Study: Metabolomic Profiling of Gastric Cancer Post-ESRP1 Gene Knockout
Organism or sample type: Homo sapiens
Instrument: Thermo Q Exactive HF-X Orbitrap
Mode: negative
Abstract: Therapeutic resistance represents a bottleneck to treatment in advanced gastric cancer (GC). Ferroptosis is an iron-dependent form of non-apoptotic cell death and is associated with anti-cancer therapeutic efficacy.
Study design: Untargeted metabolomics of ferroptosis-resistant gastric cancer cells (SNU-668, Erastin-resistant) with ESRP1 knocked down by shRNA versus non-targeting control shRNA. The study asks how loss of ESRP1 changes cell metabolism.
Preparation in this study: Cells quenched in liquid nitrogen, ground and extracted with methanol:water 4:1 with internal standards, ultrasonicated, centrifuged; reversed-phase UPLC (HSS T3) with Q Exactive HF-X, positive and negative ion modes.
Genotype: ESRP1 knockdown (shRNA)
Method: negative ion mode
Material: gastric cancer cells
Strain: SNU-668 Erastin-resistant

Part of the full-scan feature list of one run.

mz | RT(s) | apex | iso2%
144.9226 | 24 | 2.0e6 | -
408.9332 | 24 | 1.9e6 | -
340.9459 | 24 | 1.5e6 | 23
100.9326 | 24 | 9.4e5 | -
286.9217 | 24 | 9.1e5 | -
114.9876 | 24 | 8.7e5 | -
131.9835 | 24 | 6.9e5 | -
398.9043 | 24 | 5.6e5 | -
116.9198 | 24 | 5.1e5 | -
274.8958 | 24 | 3.7e5 | -
119.9459 | 24 | 3.0e5 | -
243.9558 | 24 | 3.0e5 | -
352.9118 | 25 | 2.2e6 | -
259.0785 | 25 | 2.2e6 | 14
132.9225 | 25 | 1.7e6 | -
129.9748 | 25 | 1.2e6 | -
327.0658 | 25 | 1.1e6 | -
102.9877 | 25 | 1.0e6 | -
476.9203 | 25 | 1.0e6 | -
338.9884 | 25 | 9.9e5 | -
354.9088 | 25 | 9.2e5 | -
420.8991 | 25 | 7.7e5 | -
242.9395 | 25 | 6.5e5 | -
132.9803 | 25 | 6.0e5 | -
368.9990 | 25 | 5.9e5 | -
424.9073 | 25 | 4.8e5 | -
492.8940 | 25 | 3.7e5 | -
300.8984 | 25 | 3.6e5 | -
452.9222 | 25 | 3.3e6 | -
378.9145 | 25 | 3.2e6 | -
78.9578 | 25 | 2.8e6 | -
536.8832 | 25 | 2.3e6 | -
430.9276 | 25 | 2.0e6 | -
520.9092 | 25 | 1.8e6 | -
310.9273 | 25 | 1.4e6 | -
446.9017 | 25 | 1.3e6 | -
498.9152 | 25 | 1.1e6 | -
514.8886 | 25 | 1.1e6 | -
349.0606 | 25 | 1.0e6 | -
588.8971 | 25 | 1.0e6 | -
281.0730 | 25 | 9.3e5 | -
374.9061 | 25 | 9.0e5 | -
582.8765 | 25 | 9.0e5 | -
672.8580 | 25 | 8.3e5 | -
417.0476 | 25 | 7.8e5 | -
650.8641 | 25 | 6.7e5 | -
442.8931 | 25 | 5.4e5 | -
360.9708 | 25 | 4.5e5 | -
510.8807 | 25 | 3.7e5 | -
526.8543 | 25 | 3.7e5 | -
468.8960 | 25 | 3.2e6 | -
604.8707 | 25 | 1.5e6 | -
348.8957 | 25 | 1.5e6 | -
196.9464 | 25 | 1.5e6 | -
484.8700 | 25 | 1.4e6 | -
416.8829 | 25 | 1.3e6 | -
552.8570 | 25 | 1.3e6 | -
300.9194 | 25 | 1.2e6 | -
368.9065 | 25 | 1.1e6 | -
280.9083 | 25 | 8.3e5 | -
327.0097 | 25 | 6.3e5 | -
91.0193 | 25 | 5.9e5 | -
157.0110 | 25 | 5.4e5 | -
648.7934 | 25 | 5.2e5 | -
594.8424 | 25 | 4.3e5 | -
266.9323 | 25 | 4.2e5 | -
568.8316 | 25 | 3.4e5 | -
610.8158 | 25 | 2.9e5 | -
406.8749 | 26 | 2.9e6 | -
390.9011 | 26 | 2.5e6 | -
300.9318 | 26 | 2.4e6 | -
186.9384 | 26 | 2.1e6 | -
474.8623 | 26 | 1.9e6 | -
458.8880 | 26 | 1.4e6 | -
232.9319 | 26 | 1.2e6 | -
422.8492 | 26 | 1.2e6 | -
490.8362 | 26 | 9.7e5 | -
357.0203 | 26 | 9.7e5 | -
228.9493 | 26 | 8.2e5 | -
364.9865 | 26 | 7.5e5 | -
210.9496 | 26 | 7.3e5 | -
558.8241 | 26 | 5.9e5 | -
160.9614 | 26 | 4.0e5 | -
416.9581 | 26 | 3.9e5 | -
229.0594 | 26 | 3.1e5 | -
284.9160 | 26 | 3.5e6 | -
312.8851 | 26 | 2.7e6 | -
296.9992 | 26 | 2.3e6 | -
306.9190 | 26 | 2.3e6 | -
316.9057 | 26 | 2.0e6 | -
322.8930 | 26 | 1.7e6 | -
396.8460 | 26 | 1.6e6 | -
380.8722 | 26 | 1.4e6 | -
354.8615 | 26 | 1.3e6 | -
352.9027 | 26 | 1.2e6 | -
333.0592 | 26 | 1.2e6 | -
300.8901 | 26 | 1.1e6 | -
306.8978 | 26 | 1.1e6 | -
260.8923 | 26 | 1.0e6 | -
464.8334 | 26 | 9.4e5 | -
286.8742 | 26 | 8.9e5 | -
314.8820 | 26 | 8.6e5 | -
368.8765 | 26 | 8.5e5 | -
390.8799 | 26 | 8.0e5 | -
324.8902 | 26 | 7.7e5 | -
308.9161 | 26 | 7.2e5 | -
364.8564 | 26 | 6.5e5 | -
448.8594 | 26 | 5.8e5 | -
256.9029 | 26 | 5.7e5 | -
318.8507 | 26 | 5.7e5 | -
458.8677 | 26 | 5.6e5 | -
238.9102 | 26 | 4.9e5 | -
304.8615 | 26 | 4.8e5 | -
392.8775 | 26 | 4.1e5 | -
474.8416 | 26 | 4.1e5 | -
182.9285 | 26 | 3.7e5 | -
276.0207 | 26 | 3.5e5 | -
460.8643 | 26 | 3.2e5 | -
238.9315 | 26 | 3.2e6 | -
260.8716 | 26 | 2.8e6 | -
328.8589 | 26 | 2.2e6 | -
254.9057 | 26 | 1.7e6 | -
131.0452 | 26 | 1.5e6 | -
290.9032 | 26 | 1.5e6 | -
246.8946 | 26 | 1.5e6 | -
240.9286 | 26 | 9.7e5 | -
203.0564 | 26 | 9.4e5 | -
412.8197 | 26 | 8.9e5 | -
344.8327 | 26 | 8.8e5 | -
342.8739 | 26 | 7.6e5 | -
278.8583 | 26 | 7.1e5 | -
380.8301 | 26 | 6.9e5 | -
358.8483 | 26 | 6.8e5 | -
338.8678 | 26 | 6.2e5 | -
308.8743 | 26 | 5.8e5 | -
454.8044 | 26 | 5.8e5 | -
380.8512 | 26 | 5.6e5 | -
454.7840 | 26 | 4.9e5 | -
312.9733 | 26 | 4.8e5 | -
296.8689 | 26 | 4.5e5 | -
406.8544 | 26 | 3.9e5 | -
334.8249 | 26 | 3.7e5 | -
464.8126 | 26 | 3.6e5 | -
222.9154 | 27 | 3.5e6 | -
170.9436 | 27 | 2.5e6 | -
228.9027 | 27 | 2.2e6 | -
312.8643 | 27 | 1.7e6 | -
296.8902 | 27 | 1.7e6 | -
238.8894 | 27 | 1.6e6 | -
318.8301 | 27 | 1.5e6 | -
302.8562 | 27 | 1.5e6 | -
306.8770 | 27 | 1.3e6 | -
386.8173 | 27 | 1.2e6 | -
224.9125 | 27 | 1.1e6 | -
320.8271 | 27 | 1.1e6 | -
314.8615 | 27 | 1.1e6 | -
262.8688 | 27 | 1.0e6 | -
328.8382 | 27 | 9.6e5 | -
298.8872 | 27 | 9.6e5 | -
172.9407 | 27 | 8.9e5 | -
334.8040 | 27 | 7.8e5 | -
304.8530 | 27 | 7.3e5 | -
276.8453 | 27 | 6.8e5 | -
186.9177 | 27 | 6.4e5 | -
370.8014 | 27 | 6.3e5 | -
176.9096 | 27 | 5.8e5 | -
396.8252 | 27 | 4.2e5 | -
438.8095 | 27 | 3.7e5 | -
234.8686 | 27 | 3.8e6 | -
120.9268 | 27 | 3.2e6 | -
250.8427 | 27 | 2.3e6 | -
236.8657 | 27 | 2.3e6 | -
244.8768 | 27 | 1.7e6 | -
308.8013 | 27 | 1.6e6 | -
163.9903 | 27 | 1.6e6 | -
252.8398 | 27 | 1.6e6 | -
160.9147 | 27 | 1.6e6 | -
310.7984 | 27 | 1.6e6 | -
218.8738 | 27 | 1.5e6 | -
278.8298 | 27 | 1.5e6 | -
179.0555 | 27 | 1.4e6 | -
296.8481 | 27 | 1.3e6 | -
220.8709 | 27 | 1.3e6 | -
212.0204 | 27 | 1.3e6 | -
382.7338 | 27 | 1.3e6 | -
230.8998 | 27 | 1.2e6 | -
276.8325 | 27 | 1.2e6 | -
288.8586 | 27 | 1.2e6 | -
384.7308 | 27 | 1.2e6 | -
246.8739 | 27 | 1.2e6 | -
280.8743 | 27 | 1.1e6 | -
294.8243 | 27 | 1.0e6 | -
162.9118 | 27 | 9.9e5 | -
298.8452 | 27 | 9.3e5 | -
241.0927 | 27 | 8.7e5 | -
138.9200 | 27 | 8.6e5 | -
326.7721 | 27 | 7.6e5 | -
140.9172 | 27 | 7.4e5 | -
282.8715 | 27 | 6.3e5 | -
350.7863 | 27 | 5.4e5 | -
240.8868 | 27 | 5.1e5 | -
444.6866 | 27 | 4.9e5 | -
266.8166 | 27 | 4.5e5 | -
354.9575 | 27 | 3.3e5 | -
124.0064 | 27 | 3.5e6 | -
284.7749 | 27 | 3.4e6 | -
189.0043 | 27 | 3.2e6 | -
228.0639 | 27 | 2.8e6 | -
231.0603 | 27 | 2.4e6 | -
286.7720 | 27 | 2.3e6 | -
300.7488 | 27 | 2.0e6 | -
282.7778 | 27 | 2.0e6 | -
226.8160 | 27 | 1.9e6 | -
166.8599 | 27 | 1.7e6 | -
368.7565 | 27 | 1.6e6 | -
168.8569 | 27 | 1.5e6 | -
302.7458 | 27 | 1.3e6 | -
208.8449 | 27 | 1.3e6 | -
224.8189 | 27 | 1.3e6 | -
74.0237 | 27 | 1.2e6 | -
292.8274 | 27 | 1.2e6 | -
298.7517 | 27 | 1.1e6 | -
191.0014 | 27 | 1.0e6 | -
366.7598 | 27 | 9.7e5 | -
426.7151 | 27 | 9.4e5 | -
442.6893 | 27 | 9.0e5 | -
228.8131 | 27 | 8.9e5 | -
302.7932 | 27 | 8.8e5 | -
110.0714 | 27 | 8.5e5 | -
360.7046 | 27 | 8.2e5 | -
242.7901 | 27 | 7.3e5 | -
370.7534 | 27 | 6.9e5 | -
424.7182 | 27 | 6.8e5 | -
352.7824 | 27 | 6.6e5 | -
342.7334 | 27 | 6.6e5 | -
344.7305 | 27 | 6.5e5 | -
240.7930 | 27 | 6.3e5 | -
358.7074 | 27 | 6.3e5 | -
170.8541 | 27 | 6.2e5 | -
500.6478 | 27 | 5.9e5 | -
155.0587 | 27 | 5.5e5 | -
504.6895 | 27 | 5.2e5 | -
428.7124 | 27 | 5.0e5 | -
312.7957 | 27 | 4.9e5 | -
418.7104 | 27 | 4.7e5 | -
296.8215 | 27 | 4.1e5 | -
223.9939 | 27 | 3.7e5 | -
113.0346 | 28 | 2.7e6 | -
268.8009 | 28 | 2.5e6 | -
288.8165 | 28 | 2.2e6 | -
286.8194 | 28 | 2.2e6 | -
218.0778 | 28 | 2.1e6 | -
127.0503 | 28 | 2.1e6 | -
114.0187 | 28 | 2.0e6 | -
203.0200 | 28 | 1.9e6 | -
176.0089 | 28 | 1.9e6 | -
228.8605 | 28 | 1.8e6 | -
210.8419 | 28 | 1.8e6 | -
270.7980 | 28 | 1.8e6 | -
344.7777 | 28 | 1.6e6 | -
266.8039 | 28 | 1.4e6 | -
154.8799 | 28 | 1.4e6 | -
230.8577 | 28 | 1.4e6 | -
209.0807 | 28 | 1.4e6 | -
362.7489 | 28 | 1.3e6 | -
328.8040 | 28 | 1.1e6 | -
304.7904 | 28 | 1.1e6 | -
190.0383 | 28 | 1.0e6 | -
420.7073 | 28 | 9.5e5 | -
191.9854 | 28 | 9.3e5 | -
409.8819 | 28 | 8.3e5 | -
212.8389 | 28 | 7.9e5 | -
404.7333 | 28 | 7.7e5 | -
211.9704 | 28 | 7.3e5 | -
169.0192 | 28 | 7.2e5 | -
205.0170 | 28 | 7.0e5 | -
288.7693 | 28 | 7.0e5 | -
364.7459 | 28 | 6.6e5 | -
471.8818 | 28 | 5.9e5 | -
272.0073 | 28 | 5.7e5 | -
407.8848 | 28 | 5.6e5 | -
182.8340 | 28 | 5.6e5 | -
422.7047 | 28 | 5.3e5 | -
391.9111 | 28 | 4.8e5 | -
304.7431 | 28 | 4.8e5 | -
184.8310 | 28 | 4.8e5 | -
335.9499 | 28 | 4.2e5 | -
128.8912 | 28 | 3.9e5 | -
436.6813 | 28 | 3.9e5 | -
478.6661 | 28 | 3.8e5 | -
350.7677 | 28 | 3.1e5 | -
438.6786 | 28 | 3.0e5 | -
88.0393 | 28 | 3.5e6 | -
292.0722 | 28 | 3.2e6 | -
189.9883 | 28 | 2.8e6 | -
188.0670 | 28 | 2.7e6 | -
275.0540 | 28 | 2.0e6 | -
259.1047 | 28 | 1.8e6 | -
167.0222 | 28 | 1.8e6 | -
191.0668 | 28 | 1.7e6 | -
181.0379 | 28 | 1.4e6 | -
219.0618 | 28 | 1.1e6 | -
174.8282 | 28 | 1.1e6 | -
395.9523 | 28 | 1.0e6 | -
294.0692 | 28 | 1.0e6 | -
275.9939 | 28 | 9.4e5 | -
337.9943 | 28 | 8.8e5 | -
122.9843 | 28 | 7.9e5 | -
397.9497 | 28 | 7.5e5 | -
393.9077 | 28 | 7.3e5 | -
406.7306 | 28 | 7.1e5 | -
469.8848 | 28 | 6.7e5 | -
72.0080 | 28 | 6.5e5 | -
411.9267 | 28 | 6.4e5 | -
119.9460 | 28 | 6.0e5 | -
283.9450 | 28 | 5.8e5 | -
277.9910 | 28 | 5.4e5 | -
482.7075 | 28 | 4.9e5 | -
587.0292 | 28 | 4.1e5 | -
243.9575 | 28 | 4.0e5 | -
176.0425 | 28 | 3.7e5 | -
378.7231 | 28 | 2.9e5 | -
205.0825 | 29 | 3.3e6 | -
266.0046 | 29 | 3.2e6 | -
168.8355 | 29 | 2.9e6 | -
202.0828 | 29 | 2.9e6 | -
199.8044 | 29 | 2.7e6 | -
225.9861 | 29 | 2.7e6 | -
164.8353 | 29 | 2.7e6 | -
565.0470 | 29 | 2.5e6 | -
172.8293 | 29 | 2.5e6 | -
232.0936 | 29 | 2.3e6 | -
229.0116 | 29 | 2.0e6 | -
232.0467 | 29 | 1.9e6 | -
206.0011 | 29 | 1.9e6 | -
135.8938 | 29 | 1.8e6 | -
354.0721 | 29 | 1.6e6 | -
241.9602 | 29 | 1.5e6 | -
300.0488 | 29 | 1.5e6 | -
287.9869 | 29 | 1.3e6 | -
189.0343 | 29 | 1.2e6 | -
155.8647 | 29 | 1.2e6 | -
348.7718 | 29 | 1.2e6 | -
181.0711 | 29 | 1.0e6 | -
361.9191 | 29 | 9.9e5 | -
360.7519 | 29 | 9.7e5 | -
227.9831 | 29 | 9.3e5 | -
219.9781 | 29 | 8.9e5 | -
137.8909 | 29 | 8.5e5 | -
303.9603 | 29 | 8.4e5 | -
138.9138 | 29 | 8.1e5 | -
165.0397 | 29 | 8.0e5 | -
294.0474 | 29 | 7.8e5 | -
152.9950 | 29 | 7.5e5 | -
299.9189 | 29 | 7.2e5 | -
246.0730 | 29 | 6.9e5 | -
277.0508 | 29 | 6.6e5 | -
189.0511 | 29 | 5.9e5 | -
301.9159 | 29 | 5.8e5 | -
289.1154 | 29 | 5.7e5 | -
183.0350 | 29 | 5.6e5 | -
316.9807 | 29 | 5.6e5 | -
253.0095 | 29 | 5.1e5 | -
286.9704 | 29 | 4.8e5 | -
413.9233 | 29 | 4.1e5 | -
416.9578 | 29 | 3.8e5 | -
404.9500 | 29 | 3.1e5 | -
628.0556 | 29 | 3.2e6 | -
445.0524 | 29 | 2.5e6 | -
120.0115 | 29 | 2.5e6 | -
260.0888 | 29 | 1.3e6 | -
644.0293 | 29 | 1.1e6 | -
579.0264 | 29 | 1.0e6 | -
686.0137 | 29 | 9.8e5 | -
272.0653 | 29 | 9.0e5 | -
345.9451 | 29 | 7.0e5 | -
701.9885 | 29 | 6.4e5 | -
366.7902 | 29 | 5.6e5 | -
348.9884 | 29 | 5.5e5 | -
234.0437 | 29 | 5.5e5 | -
726.0327 | 29 | 5.4e5 | -
209.0661 | 29 | 5.2e5 | -
362.9653 | 29 | 4.5e5 | -
273.1205 | 29 | 4.5e5 | -
276.0207 | 29 | 3.2e5 | -
233.0776 | 30 | 2.4e6 | -
343.9945 | 30 | 1.5e6 | -
366.0568 | 30 | 1.4e6 | -
523.0758 | 30 | 1.3e6 | -
346.9914 | 30 | 1.1e6 | -
246.1093 | 30 | 8.0e5 | -
253.1305 | 30 | 7.2e5 | -
216.0985 | 30 | 6.8e5 | -
428.0260 | 30 | 5.8e5 | -
187.0187 | 30 | 2.5e6 | -
203.0668 | 30 | 2.2e6 | -
321.2062 | 30 | 1.2e6 | -
349.0717 | 30 | 1.0e6 | -
159.0767 | 30 | 9.9e5 | -
130.0613 | 30 | 9.6e5 | -
